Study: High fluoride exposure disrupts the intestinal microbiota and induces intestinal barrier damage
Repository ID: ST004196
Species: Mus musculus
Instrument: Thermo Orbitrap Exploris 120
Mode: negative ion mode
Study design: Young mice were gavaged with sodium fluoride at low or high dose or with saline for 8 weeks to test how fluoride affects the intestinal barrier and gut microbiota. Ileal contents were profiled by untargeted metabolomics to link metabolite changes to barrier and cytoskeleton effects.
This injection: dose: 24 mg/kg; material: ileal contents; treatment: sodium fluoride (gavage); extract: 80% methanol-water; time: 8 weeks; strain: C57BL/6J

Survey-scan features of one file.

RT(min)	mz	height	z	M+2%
4.20	489.3209	1.1e6	1	-
4.20	301.2012	8.2e5	-	-
4.20	683.3192	7.5e5	1	-
4.20	526.2827	7.1e5	-	-
4.20	236.0956	6.8e5	-	-
4.20	439.6396	6.5e5	-	-
4.20	72.0389	6.4e5	-	-
4.20	933.3898	6.2e5	-	-
4.20	73.7047	5.1e5	-	-
4.20	355.1210	3.3e6	1	-
4.20	549.3060	2.3e6	1	-
4.20	620.7915	1.9e6	2	-
4.20	709.3789	8.0e5	1	-
4.21	257.0814	8.4e5	-	-
4.21	329.1022	6.5e5	-	-
4.21	602.2452	6.4e5	-	-
4.21	505.3162	6.4e5	-	-
4.21	855.3785	6.0e5	-	-
4.21	677.3532	2.2e6	1	-
4.21	519.3072	2.1e6	1	19
4.21	993.6136	1.9e6	1	-
4.21	660.3407	1.8e6	1	-
4.21	656.3640	8.0e5	-	-
4.22	570.3092	3.8e6	-	-
4.22	499.2722	1.5e6	1	-
4.22	517.3153	1.3e6	1	-
4.22	481.3162	1.2e6	-	-
4.22	991.5975	6.9e5	-	-
4.22	588.2292	3.3e6	1	-
4.22	613.3221	2.6e6	1	-
4.22	485.2744	1.4e6	-	-
4.22	665.3761	1.2e6	1	-
4.22	373.1492	1.1e6	-	-
4.22	327.2169	1.1e6	-	-
4.22	536.3216	9.8e5	-	-
4.22	489.2478	7.6e5	-	-
4.22	538.2830	6.1e5	-	-
4.22	490.2799	5.7e5	-	-
4.22	505.2431	5.4e5	1	-
4.23	605.3086	2.6e6	1	32
4.23	527.2122	1.1e6	-	-
4.23	367.2116	9.5e5	-	-
4.23	407.2429	8.0e5	-	-
4.23	564.3642	1.3e6	-	-
4.23	255.1596	8.3e5	-	-
4.23	661.3200	6.9e5	-	-
4.23	430.2260	6.3e5	-	-
4.23	508.2515	6.1e5	-	-
4.23	496.3248	6.0e5	-	-
4.23	413.2166	5.5e5	-	-
4.23	508.3270	3.2e6	1	-
4.24	467.1915	1.6e6	1	-
4.24	417.0817	5.4e5	-	-
4.24	499.7517	1.9e6	2	-
4.24	429.2120	1.2e6	-	-
4.24	561.3092	8.6e5	-	-
4.24	271.1546	7.9e5	-	-
4.24	526.2470	5.1e5	-	-
4.25	451.2693	3.3e6	1	-
4.25	207.9937	2.0e6	-	-
4.25	588.7743	9.2e5	-	-
4.25	580.7778	8.9e5	-	-
4.25	592.2627	6.2e5	-	-
4.25	200.4980	5.8e5	-	-
4.25	595.2422	1.7e6	-	-
4.25	930.4870	8.0e5	1	-
4.25	248.5876	5.4e5	-	-
4.26	492.2419	2.3e6	1	-
4.26	298.1154	1.8e6	-	-
4.26	402.1943	1.1e6	-	-
4.26	369.1909	1.0e6	-	-
4.26	542.1883	9.4e5	-	-
4.26	288.1127	9.2e5	-	-
4.26	534.3057	6.1e5	-	-
4.26	383.0427	5.7e5	-	-
4.26	281.1388	7.8e5	-	-
4.26	707.3623	6.2e5	-	-
4.27	537.2695	1.5e6	1	-
4.27	598.2128	1.3e6	1	-
4.27	675.3371	1.1e6	-	-
4.27	665.3488	1.0e6	-	-
4.27	507.2583	9.8e5	-	-
4.27	608.3530	9.3e5	-	-
4.27	303.1264	7.9e5	-	-
4.27	502.2897	7.8e5	-	-
4.27	239.5822	7.6e5	-	-
4.27	357.1363	7.2e5	-	-
4.27	71.9272	6.9e5	-	-
4.27	542.7519	6.7e5	-	-
4.27	450.2523	5.1e5	-	-
4.27	128.5722	1.8e6	-	-
4.27	476.1946	1.4e6	-	-
4.27	621.2925	1.2e6	2	-
4.27	494.3103	1.2e6	-	-
4.27	582.2710	9.8e5	-	-
4.27	407.2086	7.5e5	-	-
4.27	420.2209	7.2e5	-	-
4.27	556.3266	6.6e5	-	-
4.27	596.2391	6.4e5	-	-
4.27	552.2988	5.4e5	-	-
4.28	75.0086	1.9e6	-	-
4.28	175.0244	8.2e5	-	-
4.28	413.1626	7.4e5	-	-
4.28	341.1958	6.8e5	-	-
4.28	412.1780	6.5e5	-	-
4.28	72.0389	5.8e5	-	-
4.28	533.3115	3.9e6	1	-
4.28	287.6110	3.1e6	-	-
4.28	529.2686	2.8e6	2	-
4.28	405.1576	2.1e6	-	-
4.28	513.2508	1.5e6	-	-
4.28	619.3474	1.4e6	-	-
4.28	128.5689	6.2e5	-	-
4.29	963.5966	3.2e6	1	26
4.29	581.2971	2.7e6	1	-
4.29	614.2084	2.1e6	1	-
4.29	620.7906	2.0e6	1	-
4.29	540.7721	9.4e5	2	-
4.29	929.6084	8.7e5	-	-
4.29	950.5276	7.3e5	-	-
4.29	507.3144	7.0e5	-	-
4.29	423.1504	5.6e5	-	-
4.29	484.2730	3.6e6	1	-
4.29	564.2254	9.3e5	-	-
4.29	381.2021	6.5e5	-	-
4.30	500.7597	2.8e6	1	-
4.30	872.5877	2.0e6	1	-
4.30	443.2562	1.3e6	1	-
4.30	506.3119	1.2e6	-	-
4.30	541.2467	1.0e6	1	-
4.30	249.5956	6.1e5	-	-
4.30	662.2145	5.3e5	-	-
4.30	906.5749	1.6e6	1	23
4.30	815.5650	1.2e6	1	-
4.30	411.1838	8.5e5	-	-
4.30	521.2738	8.1e5	-	-
4.30	904.5602	7.6e5	1	-
4.30	542.2787	6.7e5	-	-
4.30	631.3328	6.1e5	-	-
4.30	894.5076	5.1e5	-	-
4.31	936.5484	1.6e6	1	-
4.31	508.2909	1.2e6	-	-
4.31	305.1240	7.2e5	-	-
4.31	829.5458	6.0e5	-	-
4.31	352.1750	5.3e5	-	-
4.31	831.5595	5.2e5	-	-
4.31	501.2613	1.8e6	2	-
4.31	427.1964	1.0e6	-	-
4.31	521.3231	4.0e6	1	11
4.31	511.3268	1.4e6	-	-
4.31	507.7501	9.1e5	-	-
4.31	578.3442	7.4e5	-	-
4.31	895.5216	7.3e5	1	-
4.31	641.3522	5.6e5	-	-
4.31	513.9749	5.5e5	-	-
4.32	456.2597	1.4e6	1	-
4.32	402.1944	1.0e6	-	-
4.32	977.5749	3.9e6	1	-
4.32	661.3214	2.1e6	1	-
4.32	430.2260	2.1e6	1	-
4.32	961.5805	1.7e6	1	-
4.32	528.7639	1.0e6	-	-
4.32	439.2689	8.7e5	-	-
4.32	562.2101	8.3e5	-	-
4.32	951.5311	7.3e5	-	-
4.32	925.5742	5.7e5	-	-
4.32	200.4980	5.0e5	-	-
4.33	503.3005	2.6e6	-	-
4.33	213.1128	1.6e6	-	-
4.33	467.3236	7.3e5	1	-
4.33	476.3008	6.0e5	-	-
4.33	129.0554	8.7e5	-	-
4.33	253.0499	5.1e5	-	-
4.34	645.3265	1.7e6	1	-
4.34	920.5538	1.3e6	1	-
4.34	432.2419	9.9e5	-	-
4.34	519.3787	9.1e5	-	-
4.34	675.3371	8.8e5	-	-
4.34	387.2014	6.7e5	-	-
4.34	465.2481	6.7e5	-	-
4.34	418.2800	6.2e5	-	-
4.34	567.3167	4.0e6	1	-
4.34	499.7517	1.5e6	2	-
4.34	633.3270	1.1e6	1	-
4.34	504.3039	8.1e5	-	-
4.34	465.2250	5.8e5	-	-
4.35	389.1627	2.4e6	1	-
4.35	565.3012	1.7e6	1	-
4.35	640.3695	1.3e6	1	-
4.35	519.3318	6.9e5	1	-
4.35	509.3105	6.4e5	-	-
4.35	551.3212	2.4e6	-	-
4.35	489.3210	1.1e6	-	-
4.35	225.1128	9.6e5	-	-
4.35	492.2958	5.4e5	-	-
4.36	585.3268	1.7e6	1	-
4.36	415.1963	1.2e6	-	-
4.36	417.2124	7.1e5	-	-
4.36	419.2437	5.8e5	-	-
4.36	507.2581	5.2e5	-	-
